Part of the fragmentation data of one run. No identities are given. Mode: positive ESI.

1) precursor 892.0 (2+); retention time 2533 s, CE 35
355.2; 42 / 426.2; 24 / 454.2; 60 / 579.2; 87 / 583.3; 53 /
597.4; 68 / 668.4; 21 / 678.3; 115 / 679.3; 26 / 696.4; 360 /
697.4; 78 / 728.5; 61 / 771.2; 687 / 1087.7; 999 / 1088.7; 370 /
1186.7; 193 / 1187.7; 81 / 1372.9; 23

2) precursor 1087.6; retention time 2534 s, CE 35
368.3; 62 / 453.2; 31 / 481.2; 127 / 489.3; 27 / 560.3; 37 /
564.3; 27 / 582.4; 32 / 599.4; 30 / 710.5; 66 / 727.4; 132 /
728.5; 999 / 840.4; 162 / 843.5; 50 / 923.5; 31 / 941.4; 82 /
959.5; 30 / 1069.6; 92 / 1070.6; 34

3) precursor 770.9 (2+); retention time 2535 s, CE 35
355.2; 101 / 425.8; 30 / 426.4; 81 / 454.2; 185 / 544.4; 52 /
728.6; 130 / 813.4; 55 / 1087.6; 999 / 1088.7; 55 / 1186.8; 63

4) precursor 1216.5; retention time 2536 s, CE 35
350.1; 116 / 426.2; 78 / 446.3; 52 / 464.5; 154 / 491.1; 227 /
497.1; 50 / 606.1; 999 / 611.3; 458 / 724.9; 59 / 726.5; 69 /
752.6; 69 / 753.3; 424 / 889.4; 62 / 916.3; 99 / 1052.6; 65 /
1102.7; 72 / 1197.7; 88 / 1198.6; 224

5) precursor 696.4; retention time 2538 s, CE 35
355.1; 292 / 357.1; 52 / 367.3; 51 / 392.9; 71 / 426.3; 141 /
454.3; 465 / 528.2; 88 / 537.3; 635 / 564.6; 71 / 565.4; 209 /
567.3; 115 / 579.2; 243 / 583.4; 999 / 597.3; 137 / 609.5; 57 /
651.5; 75 / 668.4; 518 / 678.4; 735

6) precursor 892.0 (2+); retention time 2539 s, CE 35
355.2; 39 / 426.3; 24 / 454.2; 57 / 579.3; 85 / 583.3; 53 /
597.3; 57 / 678.4; 94 / 679.4; 23 / 696.4; 364 / 697.4; 74 /
728.6; 63 / 770.6; 27 / 771.2; 638 / 1087.6; 999 / 1088.6; 365 /
1186.7; 185 / 1187.7; 78 / 1372.8; 23

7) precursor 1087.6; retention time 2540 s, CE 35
368.2; 59 / 453.3; 25 / 481.3; 119 / 489.4; 28 / 560.5; 34 /
564.4; 27 / 582.4; 33 / 599.3; 32 / 710.5; 60 / 727.4; 128 /
728.5; 999 / 840.4; 160 / 843.5; 52 / 923.4; 28 / 941.6; 73 /
959.5; 28 / 1069.5; 104 / 1070.7; 28

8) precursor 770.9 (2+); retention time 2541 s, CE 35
355.3; 81 / 426.2; 112 / 454.2; 159 / 544.4; 31 / 728.4; 125 /
813.6; 25 / 990.6; 25 / 1087.5; 999 / 1186.8; 54

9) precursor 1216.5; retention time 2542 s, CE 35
350.2; 101 / 426.1; 55 / 446.3; 59 / 464.3; 224 / 491.2; 188 /
543.3; 35 / 606.1; 999 / 611.3; 298 / 725.2; 46 / 726.5; 82 /
753.1; 432 / 889.7; 53 / 898.4; 40 / 916.3; 54 / 1052.6; 47 /
1102.7; 44 / 1197.6; 72 / 1198.6; 252

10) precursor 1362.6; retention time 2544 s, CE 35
961.8; 402 / 1033.9; 362 / 1136.0; 418 / 1161.8; 358 / 1168.6; 720 /
1202.7; 358 / 1208.9; 623 / 1231.1; 732 / 1244.7; 428 / 1248.1; 870 /
1277.9; 517 / 1297.2; 575 / 1300.0; 512 / 1304.0; 824 / 1308.2; 568 /
1320.4; 400 / 1334.1; 520 / 1344.4; 999

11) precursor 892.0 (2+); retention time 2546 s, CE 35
355.1; 41 / 426.2; 22 / 454.2; 55 / 579.2; 82 / 583.3; 53 /
597.3; 66 / 668.3; 21 / 678.3; 126 / 679.4; 25 / 696.4; 379 /
697.4; 68 / 728.5; 54 / 771.2; 702 / 1087.6; 999 / 1088.6; 374 /
1186.7; 205 / 1187.7; 75 / 1372.7; 30

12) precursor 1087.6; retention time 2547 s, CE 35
360.2; 24 / 368.3; 59 / 453.3; 26 / 481.3; 109 / 560.5; 35 /
564.4; 27 / 582.4; 34 / 599.3; 25 / 710.6; 52 / 727.4; 120 /
728.5; 999 / 840.4; 148 / 843.6; 46 / 923.4; 26 / 941.5; 73 /
959.5; 36 / 1069.6; 96 / 1070.7; 28

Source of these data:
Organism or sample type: Homo sapiens
Instrument: Thermo LTQ XL
Treatment: exercise on treadmill
Fraction: gel slice E
Material: sweat
Method: gel loaded with 2ug_Protein
This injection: chromatography: Reversed phase; Easy-Spray PepMap 50µm x 150µm, 100Å, 2µm
Data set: The in-gel proteomic characterization of exercise-induced sweat - (part III)
